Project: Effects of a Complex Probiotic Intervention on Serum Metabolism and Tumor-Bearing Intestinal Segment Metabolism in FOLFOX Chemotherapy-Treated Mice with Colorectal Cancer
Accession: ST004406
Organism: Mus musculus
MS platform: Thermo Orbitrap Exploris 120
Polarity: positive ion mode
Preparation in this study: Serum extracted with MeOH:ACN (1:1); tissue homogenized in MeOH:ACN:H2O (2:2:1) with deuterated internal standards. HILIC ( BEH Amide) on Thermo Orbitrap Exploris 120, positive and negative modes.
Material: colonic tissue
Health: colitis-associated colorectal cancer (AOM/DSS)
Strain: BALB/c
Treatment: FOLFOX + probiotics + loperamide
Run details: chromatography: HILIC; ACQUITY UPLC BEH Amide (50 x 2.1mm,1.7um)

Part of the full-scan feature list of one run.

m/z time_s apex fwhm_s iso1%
200.032 233 6.2e5 3 -
142.948 233 1.7e5 13 -
256.094 234 6.6e5 4 18
272.171 234 6.1e5 7 11
192.098 234 2.5e5 8 -
78.956 234 2.1e5 13 -
272.160 234 1.8e5 4 -
134.966 234 1.6e5 8 -
72.081 235 1.6e6 15 6
332.052 235 1.3e6 3 -
293.044 235 1.2e6 3 -
165.051 235 1.1e6 73 -
235.092 235 7.6e5 4 -
140.002 235 5.6e5 32 -
128.953 235 3.4e5 12 -
316.150 235 2.9e5 3 -
144.927 235 2.6e5 12 -
124.024 235 2.2e5 17 -
243.109 236 1.4e6 4 10
276.119 236 1.3e6 4 -
217.082 236 4.9e5 3 -
389.178 236 4.3e5 3 -
282.035 236 3.8e5 4 -
298.101 236 3.3e5 4 -
140.118 236 2.7e5 52 -
151.116 236 2.3e5 19 -
272.975 236 2.1e5 4 -
334.172 236 2.1e5 4 -
474.267 236 2.0e5 3 -
304.017 236 2.0e5 4 -
247.129 236 1.7e5 5 -
188.091 236 1.7e5 4 -
290.207 236 1.3e6 4 11
241.129 236 7.8e5 5 11
205.118 236 5.8e5 4 -
272.124 236 3.3e5 3 -
598.306 236 2.3e5 6 61
120.081 236 2.2e5 16 -
221.077 236 2.1e5 3 -
160.901 236 1.7e5 9 -
285.119 237 2.3e6 6 11
377.074 237 1.2e6 4 -
367.066 237 1.1e6 4 -
249.119 237 9.5e5 5 -
300.155 237 6.6e5 5 12
389.048 237 4.7e5 4 -
391.194 237 4.3e5 4 -
383.040 237 4.3e5 4 -
417.209 237 4.2e5 3 -
399.056 237 3.8e5 3 -
393.048 237 3.6e5 4 -
231.108 237 3.5e5 5 -
405.021 237 2.8e5 4 -
344.052 237 2.8e5 6 -
343.234 237 2.4e5 5 -
415.030 237 1.7e5 3 -
421.038 237 1.7e5 3 -
338.144 237 1.6e5 18 -
430.704 238 1.2e6 3 44
361.058 238 1.0e6 4 14
157.083 238 1.0e6 15 -
323.102 238 7.9e5 5 11
343.209 238 5.6e5 5 14
286.139 238 4.9e5 4 -
288.065 238 4.0e5 6 -
210.133 238 2.9e5 6 -
331.111 238 2.6e5 4 -
402.209 238 2.4e5 3 -
309.129 238 2.0e5 5 -
1041.519 238 2.0e5 3 -
427.205 238 1.8e5 3 -
100.112 238 1.6e5 53 -
231.097 238 2.2e6 4 10
262.176 238 1.1e6 3 -
122.081 238 9.5e5 16 -
271.103 238 6.2e5 3 -
303.177 238 6.0e5 3 -
110.071 238 5.4e5 14 -
303.130 238 4.6e5 3 -
302.135 238 3.5e5 3 -
163.050 238 1.9e5 60 -
266.160 239 2.0e6 5 11
205.082 239 2.0e6 4 8
274.103 239 1.9e6 3 -
367.197 239 5.0e5 7 22
227.114 239 4.9e5 17 -
244.093 239 4.8e5 3 -
341.182 239 4.3e5 11 -
284.085 239 3.9e5 3 -
347.204 239 3.3e5 4 -
245.124 239 3.3e5 3 -
275.135 239 2.5e5 4 -
248.088 239 2.3e5 3 -
227.064 239 2.2e5 4 -
465.033 239 1.9e5 3 -
537.143 239 1.8e5 3 -
270.070 239 1.6e5 3 -
136.061 240 6.6e5 13 -
521.101 240 4.1e5 4 -
322.070 241 7.5e5 8 10
137.983 241 5.0e5 3 -
447.220 241 4.4e5 6 16
144.982 241 1.4e6 53 5
565.138 241 1.1e6 3 -
202.997 241 2.8e5 5 -
240.906 241 1.8e5 4 -
142.938 242 1.5e6 6 -
293.098 242 1.2e6 4 11
262.888 242 1.0e6 4 -
278.862 242 9.4e5 4 -
158.912 242 7.6e5 6 -
128.070 242 5.6e5 51 -
264.039 242 3.5e5 4 -
363.105 242 3.2e5 2 -
398.811 242 3.1e5 4 -
382.837 242 2.9e5 4 -
218.974 242 2.7e5 5 -
294.835 242 2.7e5 4 -
191.066 242 2.4e5 4 -
102.128 242 2.3e5 68 -
204.086 242 2.1e5 4 -
289.151 242 2.1e5 4 -
380.099 242 2.1e5 3 -
174.886 242 1.7e5 4 -
235.092 243 1.8e6 4 9
262.103 243 1.6e6 3 10
226.084 243 1.3e6 7 -
120.065 243 1.3e6 13 -
272.088 243 9.5e5 3 -
381.115 243 9.0e5 3 -
164.920 243 6.2e5 4 -
280.139 243 4.5e5 6 -
180.894 243 3.6e5 4 -
332.156 243 3.5e5 4 -
231.134 243 2.8e5 3 -
132.066 243 2.7e5 13 -
150.058 243 2.5e5 35 -
236.149 243 2.4e5 5 -
346.172 243 2.2e5 4 -
336.087 243 1.9e5 5 -
249.108 243 1.8e5 7 -
284.870 243 1.8e5 3 -
298.101 243 1.7e5 4 -
282.118 243 1.7e5 10 -
176.103 243 8.2e5 8 -
157.083 243 6.1e5 8 -
433.204 243 3.7e5 3 -
275.135 243 3.4e5 3 -
261.144 243 2.9e5 4 -
397.165 243 2.9e5 8 20
397.208 243 2.8e5 5 -
404.168 243 2.7e5 3 -
504.242 243 2.7e5 3 -
411.745 243 2.4e5 6 -
278.160 243 1.7e5 4 -
120.011 243 1.6e5 22 -
289.162 244 2.0e6 4 10
246.156 244 1.8e6 6 9
262.151 244 1.2e6 10 9
276.191 244 9.9e5 3 14
430.193 244 7.5e5 3 -
261.119 244 7.2e5 3 -
363.187 244 6.2e5 3 -
285.119 244 6.0e5 10 -
300.203 244 5.9e5 6 -
177.123 244 5.4e5 15 -
203.102 244 4.6e5 4 -
271.103 244 3.2e5 6 -
221.113 244 2.7e5 5 -
156.964 244 2.4e5 6 -
468.020 244 2.4e5 4 -
224.103 244 2.0e5 9 -
388.230 244 1.9e5 6 -
347.204 244 1.9e5 5 -
488.235 244 1.8e5 3 -
165.066 244 1.7e5 59 -
370.052 245 1.5e6 6 12
292.114 245 1.2e6 3 -
112.087 245 9.4e5 16 -
426.048 245 9.2e5 6 15
335.074 245 6.6e5 3 -
359.204 245 3.8e5 9 -
359.156 245 3.1e5 3 -
357.056 245 2.8e5 2 -
468.095 245 2.6e5 6 -
408.008 245 2.5e5 4 -
314.096 245 1.8e5 3 -
387.199 245 1.7e5 4 -
418.242 245 1.7e5 6 -
392.034 245 4.4e5 5 -
386.026 245 3.1e5 5 -
213.098 245 2.7e5 23 -
247.129 246 2.5e6 3 -
214.969 246 3.6e5 5 -
336.140 246 2.1e5 8 -
230.943 246 2.1e5 5 -
405.198 247 9.1e5 3 -
324.059 247 6.4e5 5 -
250.645 247 5.4e5 4 -
346.042 247 3.1e5 4 -
492.241 247 2.0e5 4 -
361.183 247 1.8e5 4 -
211.191 247 1.7e5 29 -
333.188 247 1.7e5 9 -
317.193 248 1.3e6 6 11
180.088 248 1.2e6 3 -
416.225 248 5.2e5 6 17
364.065 248 5.0e5 6 -
246.108 248 3.9e5 3 -
590.120 248 3.8e5 4 -
627.175 248 2.7e5 3 -
84.081 248 2.6e5 25 -
112.050 248 2.5e5 22 -
550.127 248 2.5e5 3 -
343.197 248 2.2e5 3 -
347.167 248 2.1e5 4 -
428.262 248 1.7e5 8 -
218.150 248 2.2e6 6 9
568.139 248 1.2e6 4 24
233.113 248 3.0e5 3 -
212.043 248 2.6e5 3 -
268.103 248 1.7e5 15 -
568.185 249 1.5e6 4 23
563.230 249 5.8e5 3 24
584.159 249 5.6e5 4 24
546.203 249 4.4e5 4 -
274.990 249 4.3e5 9 -
290.964 249 2.5e5 9 -
293.098 249 2.2e5 4 -
375.199 249 2.1e5 4 -
331.044 249 2.0e5 3 -
184.958 249 2.0e5 8 -
290.146 250 1.1e6 5 -
315.080 250 9.9e5 4 -
313.064 250 6.2e5 3 -
511.097 250 4.7e5 3 -
273.119 250 1.7e5 6 -
114.066 250 2.8e6 43 5
89.107 250 1.0e6 24 -
174.135 250 7.7e5 7 -
170.092 250 5.7e5 32 -
275.160 250 4.7e5 7 -
156.149 250 4.6e5 25 -
399.035 250 3.3e5 3 -
404.226 250 3.3e5 8 -
420.163 250 2.7e5 2 -
130.159 250 2.1e5 55 -
342.166 250 2.1e5 4 -
143.081 250 1.8e5 34 -
405.209 250 1.8e5 3 -
270.169 250 1.7e5 7 -
256.093 250 1.7e5 4 -
182.058 250 1.6e5 3 -
303.177 251 2.5e6 3 11
261.156 251 2.5e6 3 10
377.053 251 2.1e6 3 -
343.209 251 9.9e5 9 -
374.215 251 7.5e5 6 13
447.068 251 7.4e5 3 -
110.071 251 7.0e5 30 -
383.061 251 6.6e5 3 -
343.234 251 5.6e5 6 15
544.284 251 4.2e5 4 26
147.113 251 3.9e5 27 -
204.086 251 3.8e5 5 -
176.122 251 3.2e5 28 -
423.048 251 3.1e5 5 -
193.028 251 2.7e5 3 -
357.224 251 2.6e5 9 -
405.043 251 1.7e5 3 -
356.076 252 2.5e6 3 10
378.058 252 8.9e5 3 -
323.169 252 3.0e5 4 31
400.040 252 2.9e5 3 -
394.033 252 2.3e5 3 -
415.207 252 1.6e5 5 -
349.054 253 2.3e6 6 10
371.036 253 1.1e6 5 11
137.046 253 4.7e5 14 -
387.010 253 3.7e5 6 -
393.018 253 2.5e5 6 -
308.102 254 2.8e6 3 9
275.171 254 1.4e6 4 12
324.046 254 6.4e5 9 -
259.092 254 4.4e5 3 -
375.199 254 3.8e5 4 -
407.229 254 2.6e5 5 -
107.967 254 2.1e5 23 -
340.019 254 1.9e5 7 -
408.992 254 1.6e5 5 -
223.082 255 1.4e6 4 9
284.053 255 1.0e6 6 9
146.165 255 7.1e5 22 -
302.063 255 4.4e5 5 -
486.115 255 4.2e5 4 -
619.268 255 3.9e5 3 -
445.158 255 3.5e5 4 -
134.966 255 1.9e5 23 -
72.081 255 1.1e6 25 -
289.162 255 1.1e6 5 10
263.087 255 5.2e5 4 -
140.093 255 4.4e5 9 -
245.077 255 3.1e5 3 -
397.256 255 2.6e5 6 -
315.172 255 2.2e5 6 -
390.210 255 2.0e5 8 -
299.085 256 9.7e5 4 -
374.156 256 5.3e5 3 -
315.059 256 3.3e5 4 -
484.117 256 3.1e5 3 -
537.223 256 1.9e5 4 -
272.172 257 1.5e6 6 12
290.146 257 1.1e6 4 -
314.121 257 8.9e5 6 10
157.080 257 7.7e5 30 -
249.072 257 2.1e5 4 -
233.150 257 1.6e5 5 -
428.037 257 9.7e5 6 13
340.081 257 6.5e5 4 -
450.019 257 2.7e5 5 -
262.140 257 1.8e5 9 -
380.060 257 1.8e5 4 -
362.063 257 1.8e5 4 -
276.155 258 1.2e6 4 12
324.059 259 9.1e5 6 8
200.953 259 5.0e5 4 -
346.041 259 3.6e5 5 -
255.134 259 2.6e5 8 -
216.927 259 2.1e5 5 -
583.149 259 1.7e5 3 -
219.134 260 2.9e5 7 -
346.055 260 2.1e5 5 -
204.134 260 7.5e5 7 -
574.809 260 4.7e5 4 58
219.005 260 4.0e5 5 -
313.029 260 3.9e5 5 -
382.214 260 2.1e5 4 32
273.037 260 2.0e5 7 -
248.078 260 1.6e5 6 -
223.075 261 5.6e5 25 -
225.123 261 5.6e5 7 11
278.134 261 2.6e5 4 -
120.081 261 2.4e5 35 -
539.290 261 2.0e5 4 48
329.193 262 2.2e6 6 12
364.065 262 1.6e6 6 10
122.081 262 1.2e6 33 -
223.082 262 9.1e5 8 10
243.026 262 7.7e5 9 -
386.047 262 4.8e5 6 11
313.112 262 2.8e5 4 -
262.176 262 6.6e5 4 -
261.156 262 3.7e5 5 -
612.128 262 2.4e5 4 -
376.194 262 1.8e5 12 -
433.204 263 2.0e5 3 -
449.077 264 3.8e5 6 18
457.252 264 3.2e5 6 19
690.597 264 2.5e5 4 60
690.347 264 2.3e5 4 78
427.095 265 1.6e6 8 16
488.258 265 2.7e5 5 -
305.001 265 1.1e6 4 7
261.037 265 9.5e5 8 -
320.975 265 7.2e5 6 -
271.152 265 6.7e5 4 27
283.019 266 2.8e6 5 7
399.144 266 2.1e6 8 16
278.063 266 6.1e5 5 -
225.016 266 5.9e5 5 -
298.993 266 5.8e5 4 -
205.118 266 5.3e5 6 -
521.067 266 4.9e5 4 -
543.049 266 3.8e5 4 -
456.163 266 2.6e5 6 24
419.225 266 2.6e5 4 -
207.005 266 2.5e5 4 -
127.039 266 2.5e5 4 -
565.031 266 2.3e5 4 -
489.231 266 1.7e5 6 54
170.057 267 5.9e5 11 -
402.979 267 2.7e5 4 -
518.268 267 1.9e5 5 -
266.160 267 2.2e6 6 12
132.077 267 2.0e6 10 -
370.133 267 1.6e5 4 -
584.133 268 1.7e6 3 23
235.071 268 2.7e5 5 -
314.668 268 2.4e5 3 -
291.659 268 1.6e5 4 -
638.298 268 1.6e5 3 -
244.165 269 4.3e5 6 -
315.080 269 3.7e5 11 -
315.203 269 2.2e5 11 -
426.246 269 1.7e5 7 -
362.086 269 1.6e5 7 -
402.056 270 7.3e5 7 9
185.990 270 4.2e5 8 -
201.964 270 3.0e5 8 -
156.042 270 1.9e5 8 -
